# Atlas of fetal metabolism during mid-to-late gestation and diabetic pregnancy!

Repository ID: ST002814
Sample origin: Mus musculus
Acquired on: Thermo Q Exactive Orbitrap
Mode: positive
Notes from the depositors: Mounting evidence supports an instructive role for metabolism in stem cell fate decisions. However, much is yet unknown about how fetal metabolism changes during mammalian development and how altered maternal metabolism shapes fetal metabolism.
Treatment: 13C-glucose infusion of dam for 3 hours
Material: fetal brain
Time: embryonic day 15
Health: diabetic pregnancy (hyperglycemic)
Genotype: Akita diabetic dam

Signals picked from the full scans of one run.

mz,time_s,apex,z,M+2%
148.1085,471,1.1e5,-,-
436.1294,471,9.7e4,-,-
89.0703,471,8.6e4,-,-
503.1284,471,5.1e4,-,-
102.0550,474,2.3e5,-,-
287.1354,474,1.6e5,-,-
104.0846,474,1.2e5,-,-
91.7835,474,1.1e5,-,-
71.0726,474,8.6e4,-,-
104.1062,474,7.7e4,-,-
98.9814,474,7.3e4,-,-
128.0702,474,5.9e4,-,-
86.0960,477,1.7e5,-,-
156.0413,477,1.7e5,-,-
148.0661,477,1.4e5,-,-
149.0594,477,1.2e5,-,-
103.0583,477,9.7e4,-,-
85.0480,477,9.2e4,-,-
150.1160,477,8.6e4,-,-
119.0894,477,7.4e4,-,-
353.1069,477,7.1e4,-,-
104.1069,477,7.1e4,-,-
150.0480,477,6.7e4,-,-
150.0749,477,5.9e4,-,-
104.0855,477,4.6e4,-,-
104.0613,480,1.7e5,-,-
339.1063,480,1.5e5,-,-
148.0415,480,1.4e5,-,-
367.3269,480,1.3e5,-,-
80.9732,480,7.7e4,-,-
144.0649,483,1.8e5,-,-
88.0760,483,8.1e4,-,-
91.2859,483,5.8e4,-,-
428.1769,486,2.2e5,-,-
582.2082,486,1.9e5,-,-
222.0281,486,1.5e5,-,-
336.1387,486,1.5e5,-,-
513.1367,486,9.1e4,-,-
359.1196,486,8.6e4,-,-
351.1081,486,8.3e4,-,-
384.1128,486,5.7e4,-,-
425.0418,486,4.2e4,-,-
134.0272,486,4.0e4,-,-
70.0649,486,2.8e4,-,-
83.0606,486,2.6e4,-,-
198.0838,489,1.3e5,-,-
88.0395,489,1.2e5,-,-
116.0341,489,1.1e5,-,-
301.1256,489,8.7e4,-,-
387.1892,489,5.3e4,-,-
485.1269,489,3.4e4,-,-
198.0363,492,2.1e5,-,-
378.0673,492,1.8e5,-,-
246.0784,492,1.1e5,-,-
177.0994,492,8.3e4,-,-
330.0712,492,8.0e4,-,-
238.0912,492,6.3e4,-,-
402.1523,492,6.1e4,-,-
176.1274,492,6.0e4,-,-
113.0709,492,5.9e4,-,-
102.1277,492,5.9e4,-,-
187.0182,492,4.9e4,-,-
381.0771,492,4.7e4,-,-
403.1556,492,3.2e4,-,-
245.0598,495,2.1e5,-,-
195.0023,495,1.7e5,-,-
302.0621,495,1.1e5,-,-
306.0569,495,9.4e4,-,-
275.0512,495,8.7e4,-,-
124.0867,495,8.3e4,-,-
230.1391,495,7.1e4,-,-
308.0637,495,5.4e4,-,-
250.0919,495,5.3e4,-,-
329.1472,495,4.7e4,-,-
373.1620,495,4.3e4,-,-
345.1395,495,2.7e4,-,-
276.1176,499,2.3e5,1,-
282.1170,499,1.9e5,-,-
431.0706,499,1.5e5,-,-
310.1115,499,1.2e5,-,-
359.0949,499,1.1e5,-,-
193.0570,499,9.4e4,-,-
360.1483,499,8.9e4,-,-
406.0369,499,7.0e4,-,-
134.0807,499,6.0e4,-,-
349.1161,499,6.0e4,-,-
311.1148,499,5.8e4,-,-
112.0504,499,5.0e4,-,-
156.0541,499,4.7e4,-,-
270.0992,499,4.5e4,-,-
140.0101,499,4.5e4,-,-
312.1184,499,4.2e4,-,-
125.0707,499,3.4e4,-,-
560.0759,499,3.3e4,-,-
316.1319,499,3.2e4,-,-
306.0741,499,3.0e4,-,-
365.1037,499,2.7e4,-,-
156.1006,499,2.2e4,-,-
414.1614,499,2.0e4,-,-
520.1793,499,1.5e4,-,-
384.0547,502,1.9e5,1,-
205.0810,502,1.1e5,-,-
470.1414,502,1.0e5,1,24
164.0548,502,6.4e4,-,-
476.1615,502,5.0e4,-,-
455.0737,502,3.9e4,-,-
168.1226,502,2.1e4,-,-
262.0027,502,1.6e4,-,-
445.0588,505,1.6e5,-,-
212.0298,505,7.8e4,-,-
172.0712,505,6.3e4,-,-
606.1427,505,5.7e4,-,-
387.0645,505,5.0e4,-,-
442.1828,505,4.2e4,-,-
249.9978,505,3.5e4,-,-
322.0358,505,2.5e4,-,-
324.1484,505,2.3e4,-,-
179.0477,505,2.2e4,-,-
343.1217,505,2.0e4,-,-
365.2052,505,1.9e4,-,-
319.1318,505,1.5e4,-,-
819.1208,508,2.1e5,1,-
290.0190,508,2.0e5,-,-
325.0417,508,1.1e5,-,-
519.1246,508,1.0e5,1,-
216.0133,508,8.4e4,-,-
315.1050,508,8.4e4,-,-
248.0751,508,8.2e4,-,-
260.0519,508,7.5e4,-,-
195.0157,508,7.0e4,-,-
628.1224,508,6.0e4,-,-
340.0263,508,5.7e4,-,-
255.0632,508,5.3e4,-,-
630.0681,508,4.2e4,-,-
629.1262,508,4.1e4,-,-
347.1656,508,3.2e4,-,-
342.0681,508,3.2e4,-,-
380.1897,508,3.0e4,-,-
138.0544,508,2.7e4,-,-
332.1548,508,2.6e4,-,-
129.0655,508,2.3e4,-,-
308.0287,508,2.0e4,-,-
664.1129,508,1.3e4,-,-
639.0695,511,2.0e5,-,-
212.0752,511,1.9e5,-,-
564.0956,511,1.9e5,-,-
212.0126,511,1.6e5,-,-
212.0529,511,1.5e5,-,-
611.0965,511,1.4e5,1,49
615.1517,511,1.3e5,1,-
212.1040,511,1.3e5,-,-
180.0860,511,1.1e5,-,-
212.0568,511,9.9e4,-,-
614.1061,511,8.2e4,-,-
228.1949,511,6.4e4,-,-
422.0338,511,5.2e4,-,-
639.1213,511,3.9e4,-,-
630.1291,511,3.6e4,-,-
250.0820,511,3.5e4,-,-
631.1319,511,3.5e4,-,-
249.0785,511,3.4e4,-,-
196.0797,511,2.9e4,-,-
618.1616,511,2.6e4,-,-
151.1111,511,1.9e4,-,-
247.0471,511,1.8e4,-,-
212.1268,514,2.3e5,-,-
146.0264,514,1.3e5,1,30
375.0424,514,6.6e4,-,-
780.0890,514,5.7e4,-,-
318.1282,514,5.7e4,-,-
491.0303,514,5.1e4,-,-
431.0448,514,4.9e4,-,-
450.0166,514,3.2e4,-,-
432.0479,514,2.8e4,-,-
433.0512,514,2.0e4,-,-
115.0694,514,1.9e4,-,-
142.0439,517,1.6e5,-,-
142.0060,517,1.3e5,-,-
749.1047,517,1.2e5,-,-
262.1020,517,1.0e5,1,-
235.0914,517,7.2e4,-,-
156.0824,517,3.9e4,-,-
561.1944,517,3.3e4,1,-
516.0614,517,3.3e4,-,-
175.0819,517,3.2e4,-,-
422.2226,517,3.0e4,-,-
382.1325,517,2.9e4,-,-
80.9732,517,2.7e4,-,-
760.5801,517,1.8e4,-,-
241.0477,521,2.0e5,-,-
569.0532,521,1.9e5,1,9
142.0703,521,1.7e5,-,-
142.0196,521,1.4e5,-,-
635.0975,521,1.3e5,-,-
212.1772,521,1.1e5,-,-
710.0711,521,7.2e4,1,-
776.1156,521,5.6e4,2,-
851.0899,521,5.0e4,-,-
323.1795,521,4.9e4,-,-
156.1274,521,4.6e4,-,-
382.0661,521,3.6e4,-,-
329.2000,521,2.8e4,-,-
205.0215,521,2.5e4,-,-
262.0254,521,2.3e4,-,-
278.0970,521,1.0e4,-,-
110.0712,524,2.4e5,-,-
220.0027,524,1.2e5,-,-
847.1180,524,1.1e5,-,-
184.0051,524,1.1e5,-,-
143.0230,524,8.7e4,-,-
319.1597,524,8.6e4,-,-
217.0810,524,2.3e4,-,-
523.0851,524,2.1e4,-,-
284.0408,524,1.9e4,-,-
141.9802,527,1.9e5,-,-
446.0446,527,1.3e5,-,-
142.0305,527,8.9e4,-,-
466.0186,527,8.6e4,-,-
250.0498,527,7.6e4,-,-
157.0733,527,7.1e4,-,-
494.1308,527,6.3e4,-,-
587.0649,527,6.2e4,-,-
156.0235,527,5.8e4,-,-
728.0813,527,5.6e4,-,-
367.1629,527,5.0e4,-,-
205.0341,527,4.9e4,-,-
156.0693,527,4.9e4,-,-
646.5803,527,4.8e4,-,-
607.0373,527,4.0e4,-,-
142.0150,527,3.9e4,-,-
304.1598,527,3.8e4,-,-
423.1810,527,3.2e4,-,-
449.1080,527,3.2e4,-,-
327.0068,527,3.0e4,-,-
179.9816,527,2.9e4,-,-
245.0886,527,2.6e4,-,-
204.1335,527,2.5e4,-,-
431.0893,527,2.4e4,-,-
246.0479,527,2.3e4,-,-
730.0443,527,1.9e4,-,-
270.1469,527,1.7e4,-,-
312.1301,527,1.7e4,-,-
120.9658,527,1.6e4,-,-
314.1802,527,1.4e4,-,-
276.1542,530,2.3e5,1,-
305.0259,530,2.0e5,-,-
142.0083,530,1.7e5,-,-
343.0106,530,7.6e4,-,-
156.0557,530,6.3e4,-,-
142.0481,530,5.4e4,-,-
232.1394,530,5.4e4,-,-
233.1486,530,4.7e4,-,-
290.1444,530,3.5e4,-,-
349.0528,530,3.4e4,-,-
305.1074,530,3.2e4,-,-
409.1198,530,2.9e4,-,-
212.0110,533,9.5e4,-,-
663.0574,533,6.9e4,-,-
519.1765,533,6.4e4,-,-
156.0832,533,4.6e4,-,-
262.1382,533,3.9e4,-,-
171.0869,533,2.5e4,-,-
219.1330,533,2.4e4,-,-
236.0723,533,1.9e4,-,-
335.0720,536,1.3e5,-,-
247.1390,536,1.1e5,-,-
184.0658,536,1.0e5,-,-
184.1376,536,7.8e4,-,-
422.9766,536,5.3e4,-,-
545.9847,536,3.9e4,-,-
214.0136,536,3.3e4,-,-
476.0908,536,3.0e4,-,-
136.0963,536,1.9e4,-,-
238.1791,536,1.3e4,-,-
212.1741,539,9.1e4,-,-
233.1121,539,8.5e4,-,-
221.0759,539,8.3e4,-,-
144.9816,539,7.3e4,-,-
248.0865,539,6.7e4,-,-
324.1274,539,4.3e4,-,-
248.0756,539,4.2e4,-,-
543.0726,539,3.7e4,-,-
168.0683,539,3.4e4,-,-
380.1566,539,2.6e4,-,-
522.2006,539,2.6e4,-,-
142.0018,539,2.5e4,-,-
209.0584,539,2.0e4,-,-
434.3325,539,1.7e4,-,-
149.0633,543,2.3e5,-,-
205.0811,543,2.0e5,1,-
389.1300,543,1.6e5,1,-
588.0842,543,1.3e5,-,-
194.1169,543,1.2e5,-,-
151.0700,543,1.0e5,-,-
184.1015,543,8.8e4,-,-
304.0778,543,7.5e4,1,-
133.0604,543,6.5e4,-,-
88.1123,543,5.8e4,-,-
212.0512,543,5.6e4,-,-
285.1197,543,5.4e4,-,-
203.0190,543,5.4e4,-,-
299.9686,543,4.4e4,-,-
379.9345,543,3.9e4,-,-
156.0986,543,3.2e4,-,-
216.0622,543,2.5e4,-,-
261.9840,543,2.3e4,-,-
329.1552,543,2.2e4,-,-
706.2225,543,2.2e4,-,-
136.0511,543,2.1e4,-,-
156.1014,543,2.0e4,-,-
705.9361,543,1.8e4,-,-
84.0439,543,1.8e4,-,-
156.0492,543,1.6e4,-,-
184.1096,543,1.6e4,-,-
84.0811,543,1.4e4,-,-
231.1153,543,1.4e4,-,-
279.0463,545,2.2e5,-,-
324.0575,545,1.7e5,-,-
212.1048,545,1.6e5,-,-
402.0543,545,1.4e5,1,27
330.0734,545,5.2e4,-,-
562.1526,545,5.0e4,-,-
228.1222,545,4.9e4,-,-
158.0805,545,4.8e4,-,-
405.0640,545,4.7e4,1,-
184.0837,545,4.3e4,-,-
386.1445,545,4.2e4,-,-
391.0997,545,4.1e4,-,-
190.0704,545,3.8e4,-,-
706.0800,545,3.6e4,-,-
256.9267,545,3.4e4,-,-
408.0740,545,3.4e4,-,-
308.1486,545,3.3e4,-,-
112.0504,545,3.3e4,-,-
304.0583,545,3.3e4,-,-
262.0911,545,3.2e4,-,-
686.0597,545,2.9e4,-,-
179.0478,545,2.7e4,-,-
109.0284,545,2.7e4,-,-
285.0919,545,2.6e4,-,-
248.1689,545,2.5e4,-,-
301.0692,545,2.4e4,-,-
235.0794,545,2.3e4,-,-
260.0430,545,2.2e4,-,-
193.1328,545,2.2e4,-,-
190.1179,545,2.1e4,-,-
233.0580,545,2.1e4,-,-
617.6949,545,1.8e4,-,-
76.0212,545,1.8e4,-,-
280.1614,545,1.5e4,-,-
150.0578,545,1.4e4,-,-
212.1295,549,1.6e5,-,-
134.0444,549,1.2e5,-,-
213.0934,549,1.0e5,-,-
198.0756,549,7.9e4,-,-
212.1146,549,6.5e4,-,-
203.0221,549,6.1e4,-,-
617.9459,549,5.8e4,-,-
245.0323,549,5.4e4,-,-
282.0993,549,5.3e4,-,-
279.0656,549,5.3e4,-,-
286.0277,549,4.8e4,-,-
279.6848,549,4.6e4,-,-
618.1968,549,4.5e4,-,-
249.0454,549,4.3e4,-,-
351.1857,549,4.1e4,-,-
215.1016,549,4.0e4,-,-
176.9608,549,4.0e4,-,-
281.0286,549,3.8e4,-,-
152.0701,549,3.6e4,-,-
333.0848,549,3.6e4,-,-
203.0710,549,3.0e4,-,-
469.0471,549,3.0e4,-,-
276.0732,549,2.9e4,-,-
287.0316,549,2.9e4,-,-
398.9920,549,2.7e4,-,-
142.0858,549,2.5e4,-,-
186.1060,549,2.5e4,-,-
470.1417,549,2.5e4,-,-
329.0032,549,2.4e4,-,-
171.1371,549,2.3e4,-,-
220.0571,549,2.3e4,-,-
221.0622,549,2.2e4,-,-
157.0965,549,2.2e4,-,-
203.0395,549,2.1e4,-,-
512.9460,549,2.1e4,-,-
496.9682,549,1.9e4,-,-
414.8821,549,1.8e4,-,-
284.1326,549,1.8e4,-,-
150.0755,549,1.5e4,-,-
189.1225,549,1.4e4,-,-
405.1974,549,1.2e4,-,-
126.1023,552,2.1e5,1,-
190.1067,552,2.0e5,-,-
212.0625,552,2.0e5,1,-
212.0836,552,1.9e5,-,-
243.0254,552,1.7e5,-,-
283.0177,552,1.6e5,1,28
212.1775,552,1.4e5,-,-
264.0460,552,1.2e5,-,-
